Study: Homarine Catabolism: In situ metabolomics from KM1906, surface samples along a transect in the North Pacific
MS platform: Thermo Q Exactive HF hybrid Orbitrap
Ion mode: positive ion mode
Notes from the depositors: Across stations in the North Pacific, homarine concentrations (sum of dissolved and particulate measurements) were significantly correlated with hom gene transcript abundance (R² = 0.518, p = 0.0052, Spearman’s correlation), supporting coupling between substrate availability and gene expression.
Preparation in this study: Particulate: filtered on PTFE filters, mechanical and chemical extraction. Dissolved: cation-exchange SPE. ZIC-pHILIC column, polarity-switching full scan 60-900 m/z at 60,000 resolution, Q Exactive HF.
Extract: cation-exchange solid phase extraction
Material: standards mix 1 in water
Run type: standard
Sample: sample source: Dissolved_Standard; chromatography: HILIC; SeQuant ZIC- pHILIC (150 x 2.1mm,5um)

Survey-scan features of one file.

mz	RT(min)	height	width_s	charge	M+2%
241.216	9.65	5.0e4	25	-	-
205.086	9.65	4.7e4	30	-	-
447.051	9.65	4.1e4	12	-	-
140.144	9.65	3.5e4	29	-	-
72.045	9.65	3.4e4	30	-	-
63.064	9.65	3.4e4	29	-	-
134.081	9.65	3.0e4	10	-	-
159.065	9.65	3.0e4	4	-	-
160.023	9.65	2.8e4	17	-	-
239.237	9.65	2.4e4	17	-	-
392.140	9.67	6.2e4	13	-	-
96.081	9.67	4.7e4	36	-	-
188.958	9.68	8.3e4	28	-	-
423.085	9.68	7.7e4	25	-	-
409.107	9.68	6.8e4	17	-	-
396.916	9.68	4.4e4	15	-	-
451.076	9.68	4.3e4	16	-	-
167.154	9.68	4.0e4	31	-	-
87.064	9.68	3.9e4	7	-	-
155.070	9.68	3.7e4	20	-	-
101.060	9.68	3.5e4	34	-	-
371.327	9.68	3.2e4	26	-	-
165.991	9.68	2.9e4	9	-	-
115.095	9.70	4.4e4	40	-	-
253.253	9.70	4.2e4	33	-	-
489.103	9.70	4.1e4	16	-	-
312.041	9.70	3.9e4	30	-	-
242.223	9.70	3.4e4	25	-	-
135.117	9.70	3.0e4	6	-	-
413.119	9.71	1.2e5	18	-	-
250.075	9.71	6.5e4	18	-	-
145.097	9.71	5.3e4	24	-	-
164.092	9.71	3.1e4	38	-	-
89.035	9.71	2.7e4	4	-	-
261.121	9.73	7.8e4	50	-	-
235.081	9.73	5.3e4	34	-	-
680.481	9.73	4.9e4	6	-	-
161.578	9.73	4.5e4	7	-	-
294.952	9.73	4.3e4	6	-	-
170.118	9.73	3.8e4	31	-	-
105.070	9.73	3.4e4	16	-	-
103.039	9.76	7.4e4	18	-	-
193.095	9.76	4.0e4	4	-	-
189.113	9.76	3.5e4	19	-	-
190.957	9.77	8.9e4	81	-	-
195.122	9.77	7.1e4	8	-	-
185.154	9.79	6.0e4	80	-	-
396.917	9.79	5.5e4	7	-	-
155.107	9.79	5.5e4	49	-	-
223.977	9.79	5.5e4	77	-	-
187.097	9.79	4.9e4	31	-	-
61.049	9.79	4.9e4	17	-	-
269.035	9.79	4.6e4	13	-	-
215.164	9.79	4.5e4	10	-	-
167.070	9.79	4.1e4	9	-	-
116.035	9.79	3.4e4	39	-	-
105.954	9.80	8.5e4	150	-	-
234.918	9.80	7.3e4	20	-	-
198.185	9.80	6.4e4	44	-	-
299.258	9.80	6.3e4	32	-	-
145.979	9.80	5.1e4	20	-	-
267.269	9.80	4.7e4	18	-	-
93.070	9.80	4.6e4	47	-	-
130.967	9.82	9.8e4	113	-	-
383.400	9.82	6.9e4	23	-	-
204.054	9.82	6.5e4	59	-	-
103.087	9.82	6.4e4	17	-	-
87.092	9.82	3.8e4	56	-	-
225.073	9.83	1.0e5	22	-	-
133.061	9.83	6.6e4	25	-	-
132.066	9.83	6.2e4	9	-	-
105.045	9.83	5.2e4	23	-	-
251.991	9.83	4.8e4	25	-	-
297.243	9.83	3.9e4	68	-	-
188.128	9.83	3.5e4	17	-	-
97.017	9.85	1.2e5	35	-	-
111.056	9.85	5.4e4	34	-	-
212.165	9.85	5.1e4	48	-	-
139.112	9.85	4.7e4	57	-	-
195.138	9.85	3.8e4	35	-	-
113.060	9.85	3.5e4	5	-	-
146.577	9.86	8.9e4	7	-	-
60.058	9.86	8.9e4	27	-	-
145.660	9.86	8.9e4	15	-	-
283.263	9.86	5.8e4	20	-	-
128.071	9.86	5.2e4	23	-	-
197.154	9.86	4.6e4	23	-	-
159.031	9.86	4.3e4	59	-	-
174.113	9.88	4.9e4	4	-	-
340.349	9.88	4.5e4	22	-	-
256.264	9.89	9.9e4	294	-	-
218.103	9.89	7.5e4	39	-	-
169.122	9.89	6.6e4	26	-	-
227.257	9.89	6.6e4	17	-	-
269.248	9.91	5.6e4	48	-	-
228.232	9.91	4.9e4	15	-	-
147.931	9.91	4.7e4	10	-	-
181.033	9.92	9.4e4	14	-	-
236.073	9.92	7.6e4	34	-	-
132.965	9.92	5.0e4	18	-	-
288.101	9.92	4.0e4	15	-	-
147.076	9.92	3.4e4	11	-	-
60.082	9.94	1.1e5	19	-	-
216.095	9.94	4.8e4	38	-	-
226.108	9.94	4.0e4	17	-	-
316.285	9.95	3.8e4	55	-	-
105.069	9.95	3.6e4	4	-	-
178.123	9.95	3.5e4	57	-	-
328.082	9.95	3.5e4	8	-	-
227.089	9.97	8.8e4	46	-	-
259.130	9.97	5.6e4	31	-	-
126.092	9.97	3.7e4	47	-	-
92.071	9.97	2.7e4	8	-	-
105.034	9.98	4.7e4	13	-	-
125.108	9.98	4.6e4	20	-	-
234.186	9.98	4.4e4	55	-	-
188.128	9.98	4.2e4	38	-	-
187.144	9.98	3.9e4	39	-	-
143.107	9.98	3.3e4	43	-	-
142.983	9.98	3.1e4	5	-	-
229.073	10.00	4.4e4	17	-	-
205.069	10.00	4.2e4	15	-	-
244.118	10.00	4.0e4	23	-	-
380.192	10.00	3.5e4	19	-	-
137.096	10.00	3.2e4	14	-	-
147.080	10.00	2.5e4	7	-	-
266.173	10.01	3.6e4	25	-	-
216.196	10.01	3.2e4	13	-	-
397.913	10.01	2.8e4	5	-	-
96.081	10.03	3.4e4	37	-	-
203.139	10.03	3.3e4	5	-	-
205.086	10.03	3.2e4	55	-	-
284.295	10.03	3.0e4	26	-	-
208.170	10.03	2.9e4	26	-	-
117.103	10.03	2.7e4	5	-	-
188.948	10.03	2.7e4	7	-	-
211.170	10.04	5.3e4	58	-	-
140.986	10.04	3.4e4	11	-	-
189.114	10.04	3.1e4	28	-	-
165.058	10.06	6.8e4	12	-	-
370.047	10.06	4.7e4	9	-	-
103.059	10.06	3.5e4	7	-	-
253.216	10.06	2.9e4	17	-	-
121.029	10.06	2.9e4	7	-	-
115.087	10.06	2.9e4	5	-	-
106.051	10.06	2.8e4	6	-	-
294.206	10.06	2.5e4	9	-	-
211.095	10.07	4.8e4	15	-	-
419.316	10.07	4.6e4	45	-	-
166.087	10.07	3.2e4	23	-	-
76.076	10.07	2.9e4	14	-	-
210.930	10.07	2.8e4	22	-	-
224.100	10.07	2.6e4	9	-	-
447.347	10.07	2.5e4	6	-	-
272.970	10.09	7.3e4	86	-	-
89.035	10.09	3.9e4	57	-	-
91.051	10.09	3.6e4	53	-	-
165.991	10.09	3.6e4	17	-	-
160.097	10.09	2.6e4	8	-	-
119.086	10.09	2.5e4	7	-	-
60.058	10.11	8.5e4	13	-	-
160.023	10.11	3.0e4	11	-	-
366.374	10.11	2.9e4	26	-	-
195.138	10.11	2.9e4	47	-	-
89.060	10.11	2.5e4	12	-	-
143.082	10.11	2.5e4	10	-	-
138.055	10.12	5.9e4	14	-	-
212.165	10.12	5.0e4	63	-	-
139.123	10.12	4.8e4	15	-	-
288.290	10.12	4.2e4	10	-	-
228.125	10.12	3.6e4	19	-	-
281.248	10.12	3.4e4	27	-	-
396.395	10.12	3.0e4	21	-	-
193.159	10.12	2.9e4	30	-	-
384.359	10.12	2.8e4	7	-	-
227.212	10.12	2.6e4	10	-	-
288.254	10.12	2.5e4	15	-	-
368.426	10.14	4.2e4	57	-	-
89.080	10.14	2.7e4	10	-	-
226.121	10.15	3.4e4	15	-	-
203.103	10.15	2.7e4	12	-	-
306.043	10.15	2.5e4	17	-	-
188.176	10.17	3.6e4	54	-	-
230.085	10.17	3.1e4	21	-	-
164.092	10.17	2.6e4	29	-	-
185.094	10.18	4.6e4	15	-	-
108.045	10.18	3.9e4	47	-	-
146.081	10.18	2.7e4	22	-	-
106.051	10.18	2.5e4	30	-	-
384.020	10.20	3.4e4	17	-	-
135.117	10.20	3.1e4	35	-	-
366.032	10.20	2.9e4	13	-	-
128.107	10.20	2.9e4	11	-	-
60.058	10.21	1.1e5	19	-	-
391.175	10.21	6.4e4	31	-	-
269.035	10.21	4.8e4	60	-	-
85.029	10.21	4.1e4	32	-	-
355.369	10.21	2.8e4	12	-	-
93.045	10.21	2.7e4	5	-	-
113.060	10.21	2.5e4	9	-	-
241.180	10.21	2.5e4	8	-	-
381.148	10.23	1.0e5	16	-	-
218.043	10.23	6.9e4	19	-	-
72.045	10.23	6.9e4	19	-	-
127.058	10.23	4.8e4	16	-	-
204.106	10.23	4.0e4	14	-	-
430.068	10.23	3.8e4	18	-	-
371.327	10.23	3.2e4	20	-	-
112.076	10.23	3.1e4	22	-	-
76.095	10.23	3.1e4	25	-	-
110.061	10.23	2.7e4	10	-	-
185.081	10.23	2.7e4	19	-	-
191.111	10.23	2.6e4	14	-	-
400.888	10.24	5.6e4	6	-	-
97.029	10.24	5.5e4	24	-	-
89.060	10.24	2.6e4	4	-	-
198.149	10.24	2.4e4	16	-	-
296.072	10.26	8.1e4	17	-	-
105.070	10.26	3.2e4	6	-	-
186.185	10.26	2.4e4	17	-	-
275.093	10.27	8.2e4	26	-	-
144.928	10.27	4.9e4	26	-	-
280.098	10.27	4.4e4	18	-	-
168.946	10.27	3.8e4	19	-	-
164.007	10.27	2.8e4	7	-	-
228.098	10.27	2.5e4	10	-	-
187.097	10.29	4.8e4	48	-	-
316.189	10.29	4.7e4	36	-	-
164.080	10.29	4.4e4	16	-	-
241.030	10.29	4.2e4	50	-	-
203.139	10.29	3.4e4	16	-	-
152.972	10.30	3.3e4	21	-	-
280.163	10.30	2.8e4	12	-	-
203.103	10.30	2.5e4	9	-	-
98.061	10.32	1.2e5	31	-	-
145.069	10.32	3.4e4	19	-	-
105.070	10.32	2.9e4	5	-	-
139.076	10.33	5.5e4	43	-	-
169.002	10.33	3.8e4	9	-	-
167.143	10.33	2.5e4	7	-	-
205.107	10.35	3.9e4	44	-	-
167.071	10.37	3.2e4	26	-	-
127.039	10.37	2.8e4	26	-	-
173.081	10.38	5.8e4	15	-	-
213.185	10.38	4.3e4	45	-	-
401.124	10.38	3.0e4	7	-	-
108.081	10.38	3.0e4	15	-	-
67.042	10.38	2.5e4	23	-	-
354.052	10.40	5.9e4	94	-	-
114.067	10.40	4.6e4	15	-	-
227.176	10.40	3.7e4	12	-	-
76.076	10.40	2.9e4	13	-	-
230.065	10.40	2.7e4	10	-	-
128.107	10.41	3.8e4	12	-	-
115.076	10.41	3.4e4	20	-	-
144.139	10.41	3.1e4	21	-	-
109.065	10.41	3.0e4	15	-	-
181.159	10.41	2.8e4	26	-	-
290.064	10.43	6.4e4	17	-	-
148.040	10.43	2.8e4	25	-	-
217.089	10.45	6.3e4	36	-	-
312.041	10.45	5.6e4	44	-	-
215.164	10.45	4.3e4	51	-	-
195.088	10.45	4.0e4	30	-	-
295.300	10.45	3.3e4	49	-	-
270.148	10.45	3.1e4	16	-	-
169.086	10.46	5.2e4	17	-	-
246.170	10.46	4.3e4	51	-	-
199.133	10.46	4.1e4	19	-	-
326.020	10.46	3.4e4	7	-	-
230.175	10.46	3.2e4	34	-	-
142.086	10.46	3.2e4	32	-	-
397.912	10.46	2.5e4	7	-	-
122.060	10.46	2.5e4	16	-	-
213.074	10.48	8.6e4	41	-	-
123.081	10.48	6.6e4	42	-	-
105.070	10.48	4.7e4	19	-	-
120.056	10.48	3.4e4	8	-	-
211.058	10.48	2.8e4	19	-	-
258.207	10.48	2.7e4	7	-	-
73.066	10.48	2.5e4	12	-	-
112.062	10.49	1.0e5	18	-	-
286.028	10.49	9.3e4	22	-	-
270.054	10.49	7.2e4	19	-	-
135.102	10.49	5.6e4	20	-	-
463.196	10.49	5.4e4	15	-	-
111.081	10.49	4.6e4	54	-	-
88.051	10.49	4.2e4	10	-	-
596.217	10.49	2.9e4	25	-	-
147.080	10.49	2.9e4	19	-	-
241.180	10.49	2.7e4	7	-	-
536.167	10.49	2.6e4	16	-	-
265.112	10.51	4.6e4	43	-	-
236.917	10.51	2.8e4	22	-	-
151.076	10.51	2.7e4	29	-	-
85.052	10.51	2.7e4	10	-	-
304.249	10.52	2.7e4	10	-	-
60.058	10.54	9.3e4	6	-	-
184.061	10.54	4.1e4	15	-	-
183.138	10.54	3.9e4	51	-	-
241.068	10.54	3.8e4	26	-	-
244.068	10.54	3.7e4	16	-	-
180.102	10.54	3.4e4	7	-	-
324.133	10.54	3.3e4	19	-	-
149.931	10.54	2.9e4	41	-	-
153.077	10.54	2.7e4	8	-	-
137.133	10.54	2.4e4	16	-	-
356.081	10.55	1.2e5	23	-	-
537.200	10.55	5.8e4	13	-	-
265.178	10.55	5.5e4	29	-	-
314.122	10.55	4.3e4	14	-	-
324.077	10.55	4.2e4	50	-	-
195.088	10.55	3.9e4	23	-	-
559.182	10.55	3.3e4	15	-	-
165.091	10.55	2.8e4	13	-	-
368.112	10.57	4.3e4	19	-	-
227.184	10.57	4.1e4	44	-	-
368.098	10.57	4.0e4	51	-	-
189.114	10.57	3.8e4	9	-	-
112.076	10.57	3.5e4	19	-	-
271.227	10.57	3.3e4	45	-	-
175.119	10.57	3.0e4	21	-	-
230.085	10.57	3.0e4	15	-	-
390.094	10.57	3.0e4	5	-	-
213.094	10.57	2.9e4	41	-	-
124.040	10.57	2.8e4	5	-	-
135.081	10.57	2.7e4	8	-	-
131.163	10.57	2.5e4	21	-	-
129.091	10.57	2.4e4	7	-	-
174.113	10.58	3.4e4	21	-	-
280.163	10.58	2.7e4	5	-	-
453.152	10.60	9.2e4	14	-	-
382.047	10.60	7.3e4	21	-	-
297.147	10.60	5.1e4	19	-	-
113.060	10.60	4.3e4	7	-	-
161.129	10.60	3.7e4	18	-	-
225.089	10.60	3.7e4	19	-	-
145.097	10.60	3.4e4	4	-	-
429.016	10.60	3.2e4	8	-	-
227.103	10.60	2.9e4	12	-	-
340.107	10.61	1.0e5	20	-	-
60.058	10.61	9.6e4	6	-	-
553.174	10.61	8.1e4	15	-	-
461.139	10.61	6.9e4	13	-	-
483.120	10.61	4.8e4	11	-	-
227.164	10.61	3.8e4	18	-	-
112.087	10.61	3.6e4	20	-	-
298.059	10.61	3.5e4	15	-	-
146.081	10.61	3.1e4	14	-	-
601.245	10.63	8.7e4	13	-	-
161.092	10.63	7.7e4	17	-	-
382.130	10.63	5.6e4	40	-	-
215.103	10.63	5.5e4	18	-	-
431.170	10.63	5.3e4	15	-	-
579.263	10.63	5.0e4	11	-	-
575.155	10.63	5.0e4	19	-	-
221.079	10.63	4.8e4	19	-	-
531.192	10.63	4.1e4	15	-	-
148.061	10.63	3.6e4	17	-	-
89.060	10.63	3.6e4	15	-	-
295.142	10.63	3.3e4	18	-	-
476.081	10.63	2.9e4	12	-	-
138.092	10.63	2.5e4	6	-	-
343.154	10.64	8.9e4	26	-	-
81.071	10.64	5.0e4	51	-	-
623.227	10.64	4.6e4	15	-	-
63.064	10.64	4.2e4	48	-	-
153.128	10.64	3.8e4	47	-	-
269.211	10.64	3.3e4	52	-	-
239.237	10.64	3.3e4	5	-	-
164.092	10.64	2.9e4	17	-	-
523.205	10.64	2.9e4	11	-	-
208.170	10.64	2.9e4	9	-	-
166.087	10.64	2.7e4	19	-	-
151.097	10.64	2.7e4	15	-	-
411.990	10.66	8.8e4	65	-	-
360.181	10.66	4.3e4	54	-	-
280.092	10.66	4.3e4	14	-	-
135.117	10.66	3.7e4	16	-	-
201.076	10.66	3.4e4	13	-	-
96.081	10.66	3.4e4	17	-	-
216.159	10.66	2.5e4	6	-	-
144.139	10.66	2.4e4	5	-	-
87.045	10.67	3.4e4	6	-	-
233.112	10.69	4.9e4	63	-	-
127.112	10.69	3.1e4	6	-	-
111.067	10.69	2.6e4	19	-	-
118.123	10.71	7.5e4	52	-	-
251.991	10.71	6.4e4	79	-	-
115.095	10.71	4.9e4	23	-	-
284.197	10.71	3.6e4	30	-	-
366.373	10.71	2.9e4	6	-	-
151.112	10.71	2.6e4	12	-	-
132.461	10.71	2.6e4	7	-	-
227.254	10.72	5.1e4	26	-	-
123.117	10.72	4.9e4	60	-	-
340.036	10.72	4.9e4	25	-	-
183.102	10.72	4.3e4	55	-	-
210.043	10.72	4.2e4	15	-	-
98.024	10.72	4.1e4	43	-	-
